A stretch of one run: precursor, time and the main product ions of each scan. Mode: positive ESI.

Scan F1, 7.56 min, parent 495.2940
m/z 95.085 (317)
m/z 104.108 (2017)
m/z 109.099 (296)
m/z 121.104 (488)
m/z 124.998 (355)
m/z 139.076 (352)
m/z 165.089 (1566)
m/z 166.093 (438)
m/z 184.073 (10000)
m/z 185.077 (635)
m/z 193.089 (302)
m/z 313.269 (491)
m/z 375.250 (315)
m/z 435.274 (963)
m/z 478.327 (315)
m/z 492.346 (632)
m/z 493.348 (448)
m/z 495.298 (966)

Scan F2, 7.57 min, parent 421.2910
m/z 93.068 (649)
m/z 95.086 (560)
m/z 119.084 (406)
m/z 131.082 (430)
m/z 145.104 (617)
m/z 161.133 (450)
m/z 163.149 (414)
m/z 173.133 (621)
m/z 174.107 (454)
m/z 178.049 (722)
m/z 189.126 (446)
m/z 255.150 (458)
m/z 255.214 (414)
m/z 313.210 (507)
m/z 335.186 (612)
m/z 340.168 (430)
m/z 419.279 (1067)
m/z 421.293 (10000)

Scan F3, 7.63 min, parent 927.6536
m/z 317.178 (1935)
m/z 318.183 (416)
m/z 335.189 (10000)
m/z 336.191 (1799)
m/z 337.196 (224)
m/z 353.199 (6812)
m/z 354.203 (1053)
m/z 358.205 (387)
m/z 371.209 (1235)
m/z 372.215 (323)
m/z 595.402 (2952)
m/z 596.404 (1400)
m/z 613.412 (1499)
m/z 614.416 (551)
m/z 631.425 (1166)
m/z 632.425 (389)

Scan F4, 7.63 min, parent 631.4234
m/z 317.178 (1993)
m/z 318.179 (592)
m/z 335.188 (10000)
m/z 336.192 (1797)
m/z 337.194 (334)
m/z 353.200 (3809)
m/z 354.205 (866)
m/z 355.205 (219)
m/z 358.199 (292)
m/z 376.219 (222)

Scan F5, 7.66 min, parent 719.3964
m/z 104.104 (497)
m/z 115.037 (568)
m/z 184.073 (748)
m/z 335.160 (527)
m/z 343.229 (512)
m/z 344.236 (517)
m/z 351.156 (640)
m/z 393.261 (635)
m/z 397.229 (533)
m/z 413.272 (492)
m/z 419.287 (486)
m/z 421.294 (502)
m/z 469.194 (1249)
m/z 491.258 (1771)
m/z 492.266 (722)
m/z 548.528 (466)
m/z 716.462 (656)
m/z 719.396 (10000)

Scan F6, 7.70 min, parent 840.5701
m/z 104.107 (3259)
m/z 146.982 (413)
m/z 339.287 (242)
m/z 485.263 (8105)
m/z 486.266 (2253)
m/z 487.270 (374)
m/z 544.336 (10000)
m/z 545.340 (2737)
m/z 546.344 (500)

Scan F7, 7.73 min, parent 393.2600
m/z 113.974 (626)
m/z 119.077 (503)
m/z 133.102 (516)
m/z 148.040 (587)
m/z 149.029 (522)
m/z 189.007 (522)
m/z 239.058 (503)
m/z 356.254 (632)
m/z 393.259 (10000)

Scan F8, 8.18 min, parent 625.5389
m/z 259.240 (268)
m/z 295.264 (463)
m/z 317.208 (466)
m/z 331.953 (408)
m/z 393.969 (508)
m/z 413.977 (284)
m/z 415.970 (292)
m/z 455.989 (361)
m/z 475.994 (434)
m/z 477.990 (786)
m/z 478.994 (247)
m/z 540.006 (1626)
m/z 541.009 (807)
m/z 558.016 (590)
m/z 559.018 (328)
m/z 622.029 (10000)
m/z 623.032 (6001)
m/z 624.035 (1165)

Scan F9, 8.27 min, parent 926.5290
m/z 171.111 (1562)
m/z 203.140 (1382)
m/z 260.164 (1168)
m/z 274.086 (2073)
m/z 313.183 (1273)
m/z 341.218 (1733)
m/z 343.144 (1783)
m/z 371.138 (9248)
m/z 372.138 (1595)
m/z 456.231 (2169)
m/z 484.220 (10000)
m/z 485.225 (3506)
m/z 597.305 (5396)
m/z 598.309 (1587)
m/z 641.365 (1256)
m/z 668.343 (3479)
m/z 739.380 (2061)
m/z 810.412 (1478)

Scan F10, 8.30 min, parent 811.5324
m/z 125.021 (220)
m/z 155.010 (201)
m/z 184.073 (1492)
m/z 335.253 (301)
m/z 336.259 (234)
m/z 357.229 (427)
m/z 417.209 (482)
m/z 417.261 (10000)
m/z 418.257 (1849)
m/z 419.270 (919)
m/z 421.288 (534)

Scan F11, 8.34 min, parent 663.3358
m/z 180.101 (396)
m/z 217.137 (355)
m/z 317.210 (372)
m/z 320.258 (406)
m/z 335.164 (341)
m/z 335.261 (1188)
m/z 337.203 (517)
m/z 337.271 (355)
m/z 349.233 (2959)
m/z 350.238 (1236)
m/z 352.162 (417)
m/z 369.193 (517)
m/z 491.263 (1023)
m/z 495.268 (375)
m/z 495.489 (344)
m/z 543.388 (644)
m/z 661.462 (362)
m/z 663.337 (10000)

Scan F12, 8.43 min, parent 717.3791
m/z 109.089 (430)
m/z 177.161 (436)
m/z 209.122 (648)
m/z 307.231 (611)
m/z 333.192 (505)
m/z 359.262 (468)
m/z 363.219 (483)
m/z 369.198 (951)
m/z 370.195 (574)
m/z 403.222 (946)
m/z 409.212 (765)
m/z 417.251 (1350)
m/z 467.189 (834)
m/z 491.259 (2083)
m/z 492.274 (930)
m/z 714.468 (611)
m/z 715.429 (1010)
m/z 717.382 (10000)

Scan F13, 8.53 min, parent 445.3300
m/z 98.987 (762)
m/z 121.100 (418)
m/z 123.116 (385)
m/z 149.095 (1964)
m/z 151.074 (10000)
m/z 151.117 (348)
m/z 152.079 (1388)
m/z 155.008 (1006)
m/z 163.115 (464)
m/z 165.090 (1064)
m/z 175.113 (547)
m/z 183.044 (613)
m/z 191.102 (588)
m/z 205.119 (1483)
m/z 213.128 (547)
m/z 231.089 (539)
m/z 231.137 (423)
m/z 443.275 (522)

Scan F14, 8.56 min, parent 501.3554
m/z 98.986 (304)
m/z 146.059 (286)
m/z 164.962 (260)
m/z 182.971 (491)
m/z 190.962 (406)
m/z 200.985 (615)
m/z 218.996 (1644)
m/z 239.003 (413)
m/z 257.007 (361)
m/z 319.195 (505)
m/z 337.207 (891)
m/z 337.272 (595)
m/z 473.205 (384)
m/z 483.214 (226)
m/z 498.352 (266)
m/z 499.352 (286)
m/z 499.381 (410)
m/z 501.354 (10000)

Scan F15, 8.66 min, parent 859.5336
m/z 104.108 (302)
m/z 126.067 (285)
m/z 155.022 (339)
m/z 184.072 (396)
m/z 192.071 (325)
m/z 227.062 (258)
m/z 311.284 (282)
m/z 337.273 (265)
m/z 353.197 (540)
m/z 417.259 (416)
m/z 419.284 (379)
m/z 421.299 (399)
m/z 443.145 (298)
m/z 474.218 (292)
m/z 856.631 (285)
m/z 859.535 (10000)

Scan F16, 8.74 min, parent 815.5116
m/z 125.000 (86)
m/z 133.088 (116)
m/z 184.069 (99)
m/z 191.177 (71)
m/z 319.222 (94)
m/z 332.139 (66)
m/z 335.227 (66)
m/z 443.165 (71)
m/z 463.298 (66)
m/z 477.296 (69)
m/z 479.313 (97)
m/z 481.256 (93)
m/z 485.270 (87)
m/z 490.328 (124)
m/z 517.275 (145)
m/z 524.370 (133)
m/z 813.443 (99)
m/z 815.511 (10000)

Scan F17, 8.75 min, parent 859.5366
m/z 104.106 (125)
m/z 123.046 (96)
m/z 195.110 (99)
m/z 265.249 (99)
m/z 291.252 (91)
m/z 309.256 (97)
m/z 313.270 (183)
m/z 337.105 (117)
m/z 352.185 (111)
m/z 361.263 (164)
m/z 393.154 (96)
m/z 464.302 (95)
m/z 521.260 (114)
m/z 523.303 (122)
m/z 524.350 (124)
m/z 551.285 (107)
m/z 800.492 (117)
m/z 859.539 (10000)

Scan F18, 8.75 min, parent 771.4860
m/z 104.106 (78)
m/z 151.150 (82)
m/z 183.040 (84)
m/z 184.071 (396)
m/z 245.091 (83)
m/z 319.216 (80)
m/z 337.275 (153)
m/z 351.250 (515)
m/z 353.198 (85)
m/z 358.159 (111)
m/z 397.213 (94)
m/z 431.307 (89)
m/z 437.192 (86)
m/z 477.304 (122)
m/z 524.362 (82)
m/z 525.377 (85)
m/z 769.451 (78)
m/z 771.486 (10000)

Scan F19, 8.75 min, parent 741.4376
m/z 184.071 (312)
m/z 313.269 (237)
m/z 319.224 (182)
m/z 350.236 (102)
m/z 351.268 (106)
m/z 367.179 (138)
m/z 367.213 (293)
m/z 373.197 (102)
m/z 391.241 (103)
m/z 411.252 (246)
m/z 414.288 (160)
m/z 415.204 (113)
m/z 415.235 (114)
m/z 433.228 (129)
m/z 524.379 (121)
m/z 622.027 (162)
m/z 683.435 (220)
m/z 741.439 (10000)

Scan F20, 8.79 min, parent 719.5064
m/z 331.225 (462)
m/z 351.249 (3076)
m/z 352.253 (738)
m/z 353.264 (298)
m/z 391.244 (10000)
m/z 392.248 (2495)
m/z 393.252 (345)

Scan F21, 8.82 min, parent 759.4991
m/z 149.134 (227)
m/z 184.073 (5215)
m/z 185.076 (392)
m/z 195.136 (260)
m/z 263.199 (306)
m/z 331.221 (881)
m/z 341.282 (218)
m/z 359.293 (838)
m/z 360.293 (518)
m/z 391.244 (10000)
m/z 392.249 (2607)
m/z 393.206 (273)
m/z 393.252 (320)
m/z 395.206 (393)
m/z 419.275 (233)
m/z 757.409 (429)

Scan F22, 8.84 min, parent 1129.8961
m/z 149.132 (283)
m/z 163.147 (213)
m/z 169.122 (227)
m/z 177.163 (283)
m/z 191.179 (221)
m/z 195.137 (381)
m/z 209.152 (307)
m/z 223.168 (250)
m/z 237.184 (224)
m/z 245.225 (251)
m/z 249.184 (289)
m/z 263.199 (288)
m/z 323.272 (496)
m/z 341.282 (1375)
m/z 342.286 (348)
m/z 359.293 (10000)
m/z 360.297 (2487)
m/z 361.300 (272)

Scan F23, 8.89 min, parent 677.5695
m/z 135.116 (249)
m/z 139.111 (212)
m/z 149.132 (269)
m/z 153.127 (255)
m/z 163.147 (297)
m/z 167.142 (232)
m/z 177.163 (258)
m/z 181.157 (220)
m/z 191.178 (209)
m/z 195.173 (222)
m/z 247.241 (1113)
m/z 248.243 (233)
m/z 265.252 (1871)
m/z 266.255 (303)
m/z 283.262 (1326)
m/z 284.265 (277)
m/z 351.249 (10000)
m/z 352.253 (1361)

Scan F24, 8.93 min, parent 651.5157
m/z 323.255 (1144)
m/z 324.258 (212)
m/z 336.174 (299)
m/z 337.270 (592)
m/z 351.249 (10000)
m/z 352.253 (1854)
m/z 353.256 (200)

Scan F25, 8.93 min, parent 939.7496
m/z 339.219 (1552)
m/z 340.223 (235)
m/z 357.230 (4854)
m/z 358.233 (809)
m/z 375.240 (1240)
m/z 376.243 (212)
m/z 639.485 (10000)
m/z 640.489 (3782)
m/z 641.490 (782)

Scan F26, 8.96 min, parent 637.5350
m/z 321.209 (286)
m/z 323.255 (4529)
m/z 324.258 (828)
m/z 337.270 (10000)
m/z 338.272 (1953)
m/z 339.219 (1395)
m/z 339.275 (307)
m/z 357.230 (1868)
m/z 358.234 (242)
m/z 375.239 (355)

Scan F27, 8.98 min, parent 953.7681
m/z 336.173 (1070)
m/z 339.219 (2808)
m/z 340.223 (413)
m/z 341.220 (237)
m/z 354.185 (385)
m/z 357.230 (10000)
m/z 358.235 (1552)
m/z 359.234 (299)
m/z 375.240 (2681)
m/z 376.242 (276)
m/z 380.245 (366)
m/z 618.428 (375)
m/z 639.486 (9585)
m/z 640.489 (3801)
m/z 641.495 (597)
m/z 653.501 (8809)
m/z 654.505 (3320)
m/z 655.505 (912)

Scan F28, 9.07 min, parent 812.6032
m/z 147.115 (560)
m/z 177.130 (711)
m/z 177.161 (549)
m/z 184.072 (2212)
m/z 205.159 (557)
m/z 227.179 (568)
m/z 236.093 (734)
m/z 318.170 (681)
m/z 323.271 (1274)
m/z 330.166 (538)
m/z 341.286 (3674)
m/z 419.275 (2283)
m/z 458.284 (1455)
m/z 494.325 (10000)
m/z 495.329 (5020)
m/z 496.341 (737)
m/z 512.336 (3057)
m/z 513.337 (1234)

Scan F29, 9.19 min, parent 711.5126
m/z 159.117 (296)
m/z 188.113 (338)
m/z 333.210 (818)
m/z 339.210 (406)
m/z 356.247 (1306)
m/z 356.741 (446)
m/z 357.231 (750)
m/z 359.219 (566)
m/z 359.255 (3164)
m/z 360.259 (519)
m/z 373.237 (561)
m/z 374.232 (338)
m/z 375.249 (10000)
m/z 376.253 (2096)
m/z 377.257 (939)
m/z 538.526 (406)
m/z 708.452 (472)
m/z 709.448 (422)

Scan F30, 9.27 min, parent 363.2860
m/z 81.072 (649)
m/z 92.057 (1079)
m/z 98.978 (1206)
m/z 121.102 (783)
m/z 160.118 (1650)
m/z 169.105 (754)
m/z 172.132 (649)
m/z 178.125 (847)
m/z 181.129 (2222)
m/z 237.101 (712)
m/z 268.306 (832)
m/z 304.207 (754)
m/z 321.207 (2588)
m/z 322.212 (1340)
m/z 325.199 (818)
m/z 360.369 (720)
m/z 361.363 (924)
m/z 363.283 (10000)

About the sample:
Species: Homo sapiens and Solanum lycopersicum mixture
Mass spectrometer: maXis
Extract: 70/30 methanol/water, SPE Oasis HLB
Material: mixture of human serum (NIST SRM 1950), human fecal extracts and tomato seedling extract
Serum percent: 0
Dataset: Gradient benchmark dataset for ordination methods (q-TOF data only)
